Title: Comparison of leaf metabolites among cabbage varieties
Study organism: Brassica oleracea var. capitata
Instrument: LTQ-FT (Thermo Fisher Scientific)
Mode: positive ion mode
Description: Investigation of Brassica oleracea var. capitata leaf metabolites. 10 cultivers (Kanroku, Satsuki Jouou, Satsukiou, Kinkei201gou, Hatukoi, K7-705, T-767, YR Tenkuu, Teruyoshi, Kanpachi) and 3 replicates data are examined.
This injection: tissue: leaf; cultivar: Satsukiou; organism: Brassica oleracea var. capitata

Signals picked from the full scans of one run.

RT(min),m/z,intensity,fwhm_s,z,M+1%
6.64,381.079,2.4e5,11,-,-
6.64,543.132,6.1e4,9,-,-
6.73,263.016,1.3e5,14,-,-
6.76,242.087,1.3e5,10,-,-
6.79,377.041,5.2e4,18,-,-
6.81,380.032,7.6e4,16,-,-
6.84,441.066,3.9e5,8,-,-
6.84,461.995,1.9e5,10,-,-
6.84,441.061,5.6e4,12,-,-
6.88,424.040,9.8e5,7,-,-
6.88,424.035,1.8e5,10,-,-
6.88,424.028,1.4e5,8,-,-
6.88,1102.699,1.3e5,12,-,-
6.92,658.197,6.0e5,6,-,-
6.92,249.125,1.7e5,8,-,-
6.92,342.139,1.7e5,6,-,-
6.92,261.126,9.1e4,6,-,-
6.92,263.088,6.4e4,10,-,-
6.92,366.284,6.3e4,6,-,-
6.95,308.091,6.1e5,10,-,-
6.95,159.113,4.3e5,11,-,-
6.95,308.088,1.3e5,11,-,-
6.95,159.111,1.0e5,8,-,-
6.95,379.038,5.2e4,22,-,-
7.38,235.180,1.6e5,44,1,22
7.45,377.041,5.5e4,107,-,-
7.74,210.060,6.7e4,10,-,-
7.74,376.029,5.7e4,334,-,-
7.77,235.180,1.6e5,67,-,-
7.77,380.032,9.9e4,316,-,-
8.15,210.061,9.6e4,34,-,-
8.28,210.061,6.1e4,11,-,-
9.03,1119.724,6.2e4,285,-,-
9.27,235.180,1.5e5,16,1,22
9.33,1118.721,8.8e4,298,-,-
10.03,235.180,1.4e5,52,-,-
10.05,308.091,1.7e6,6,1,3
10.05,308.088,3.7e5,6,1,16
10.05,308.085,2.9e5,6,-,-
10.09,280.085,5.8e4,6,-,-
10.24,437.972,6.6e4,9,-,-
10.27,210.061,2.1e5,8,1,7
10.27,402.087,1.2e5,13,1,13
10.27,409.019,5.3e4,15,-,-
10.31,210.061,2.2e5,13,1,6
10.31,210.059,5.2e4,13,-,-
10.43,210.061,8.0e4,16,-,-
10.57,235.180,1.4e5,67,-,-
10.84,259.092,8.6e4,15,-,-
10.84,171.076,5.3e4,12,-,-
10.87,332.134,5.3e4,12,-,-
11.29,613.159,5.3e4,14,1,19
11.32,307.083,8.4e4,16,2,19
11.67,173.128,9.6e4,12,-,-
11.93,235.180,1.5e5,40,-,-
12.08,1232.788,6.2e4,16,1,58
12.08,609.270,5.2e4,572,1,45
12.13,173.128,6.6e5,11,-,-
12.13,173.126,1.5e5,11,-,-
12.13,173.127,1.4e5,11,-,-
12.13,173.129,9.5e4,13,-,-
12.13,132.102,7.8e4,11,-,-
12.19,263.142,2.5e5,15,1,12
12.19,263.140,6.4e4,13,-,-
12.24,182.081,1.7e5,9,-,-
12.24,223.108,1.7e5,5,-,-
12.24,313.121,1.1e5,7,-,-
12.24,369.129,7.7e4,10,-,-
12.24,332.116,6.5e4,8,-,-
12.53,173.126,1.2e5,10,1,21
12.53,132.102,5.0e4,8,-,-
12.57,173.128,5.3e5,10,1,13
12.66,173.129,1.4e5,15,-,-
12.72,469.353,5.3e4,11,-,-
12.84,323.069,5.5e4,6,-,-
12.90,206.102,5.6e4,9,-,-
12.93,206.102,5.3e4,9,-,-
12.96,342.141,6.6e4,9,-,-
13.21,469.353,5.8e4,60,-,-
13.51,325.139,1.1e5,11,1,11
13.78,325.139,5.0e5,10,1,13
13.78,325.137,1.0e5,10,-,-
13.87,380.032,9.5e4,103,1,22
13.95,469.353,5.4e4,49,-,-
14.02,235.180,1.8e5,114,-,-
14.54,482.089,5.9e4,17,-,-
14.68,207.113,7.3e5,10,1,13
14.68,207.110,1.3e5,8,1,14
14.68,609.256,6.9e4,417,-,-
14.68,1266.772,5.7e4,12,1,62
14.71,166.086,5.4e5,10,1,6
14.71,166.084,9.4e4,10,-,-
14.71,166.085,8.6e4,10,-,-
14.74,207.113,5.9e5,7,1,16
14.74,207.111,9.5e4,14,1,19
14.74,166.087,6.2e4,9,-,-
14.77,630.141,8.7e4,18,1,23
14.83,482.089,1.6e5,11,-,-
14.83,385.106,1.0e5,11,1,17
14.83,471.103,9.0e4,10,-,-
15.11,220.118,6.0e4,12,-,-
15.21,540.612,5.1e4,142,3,61
15.24,354.078,2.9e5,11,1,10
15.24,354.075,5.1e4,11,-,-
15.72,811.418,8.0e4,402,-,-
15.75,469.353,5.3e4,55,-,-
15.75,379.038,5.2e4,61,-,-
15.93,1119.724,8.5e4,110,1,45
16.08,609.280,5.2e5,605,-,-
16.08,235.180,2.3e5,125,1,20
16.11,392.148,2.2e5,12,1,16
16.19,235.180,2.3e5,7,1,24
16.43,810.916,1.6e5,405,-,-
16.49,448.193,1.4e5,7,1,29
16.49,236.184,5.1e4,16,-,-
16.55,378.035,3.8e5,583,-,-
16.57,235.180,2.5e5,62,-,-
16.57,380.032,1.2e5,176,1,21
16.62,355.102,1.1e6,13,1,19
16.62,355.099,1.9e5,13,1,15
16.62,355.094,1.5e5,13,1,16
16.62,726.224,1.4e5,10,1,30
16.62,372.128,7.3e4,13,1,20
16.74,378.035,3.7e5,40,-,-
16.80,610.283,1.5e5,603,-,-
16.85,236.184,5.8e4,30,-,-
16.91,810.415,1.9e5,402,-,-
16.94,380.032,1.1e5,21,-,-
16.98,1118.721,1.2e5,27,-,-
16.98,235.179,6.6e4,285,-,-
17.01,377.041,7.3e4,275,-,-
17.09,483.121,2.3e5,22,-,-
17.09,931.183,1.2e5,19,1,42
17.12,466.095,8.8e5,21,1,16
17.12,670.184,1.9e5,12,1,24
17.15,653.158,1.0e6,12,1,28
17.15,817.173,6.0e5,14,1,32
17.15,205.097,2.9e5,12,1,11
17.15,449.068,2.3e5,10,1,13
17.15,369.108,2.1e5,19,1,13
17.15,1021.263,2.0e5,9,1,45
17.15,1101.220,1.3e5,9,1,51
17.15,246.124,1.3e5,12,1,16
17.15,857.249,1.2e5,9,1,39
17.15,369.115,9.4e4,17,-,-
17.15,205.096,8.3e4,12,-,-
17.18,369.111,1.2e6,17,1,17
17.18,369.102,1.9e5,17,1,16
17.18,914.156,1.9e5,17,1,40
17.18,653.130,1.2e5,9,1,29
17.18,834.200,1.1e5,17,1,42
17.18,817.129,9.6e4,14,1,29
17.18,897.130,9.2e4,11,1,43
17.18,1118.245,8.7e4,12,1,57
17.18,573.201,7.5e4,12,1,49
17.18,1265.233,7.0e4,11,1,71
17.18,653.145,5.7e4,9,1,56
17.21,1101.696,2.6e5,19,1,62
17.21,817.156,1.1e5,14,1,35
17.21,466.088,6.8e4,22,-,-
17.21,1057.342,5.6e4,21,1,61
17.24,466.080,7.7e4,22,1,18
17.45,235.180,2.7e5,12,-,-
17.56,566.208,2.4e5,11,1,30
17.66,702.296,1.6e5,8,1,27
17.66,236.184,5.9e4,52,-,-
17.66,379.038,5.7e4,130,-,-
18.14,235.180,2.7e5,48,-,-
18.23,386.051,1.6e5,8,-,-
18.34,339.107,4.5e5,11,1,2
18.34,340.110,1.1e5,9,-,-
18.34,339.104,9.5e4,9,1,18
18.34,339.100,7.0e4,9,1,16
18.36,355.102,1.4e5,13,1,18
18.39,377.041,7.7e4,91,-,-
18.42,441.099,6.5e4,11,-,-
18.45,235.180,2.7e5,29,1,20
18.50,378.035,4.1e5,129,-,-
18.53,318.156,4.0e5,10,1,23
18.53,318.153,7.6e4,10,1,29
18.53,406.164,7.0e4,25,1,12
18.53,318.149,6.9e4,10,1,27
18.55,373.112,9.1e4,9,-,-
18.55,236.184,5.6e4,25,-,-
18.58,380.032,1.3e5,91,-,-
18.58,700.281,6.9e4,9,-,-
18.64,479.079,1.5e5,10,1,18
18.68,399.122,8.8e5,12,1,21
18.68,496.105,7.9e5,12,1,19
18.68,877.194,2.4e5,9,1,33
18.68,974.177,1.6e5,9,1,33
18.68,399.118,1.4e5,12,-,-
18.68,399.111,1.2e5,10,1,16
18.68,991.203,7.8e4,9,1,44
18.68,1087.352,5.7e4,12,1,60
18.72,513.132,1.3e5,11,1,19
18.72,399.127,5.2e4,14,-,-
18.92,457.127,9.3e4,10,-,-
18.92,369.118,8.1e4,12,-,-
18.96,387.128,1.0e5,12,1,15
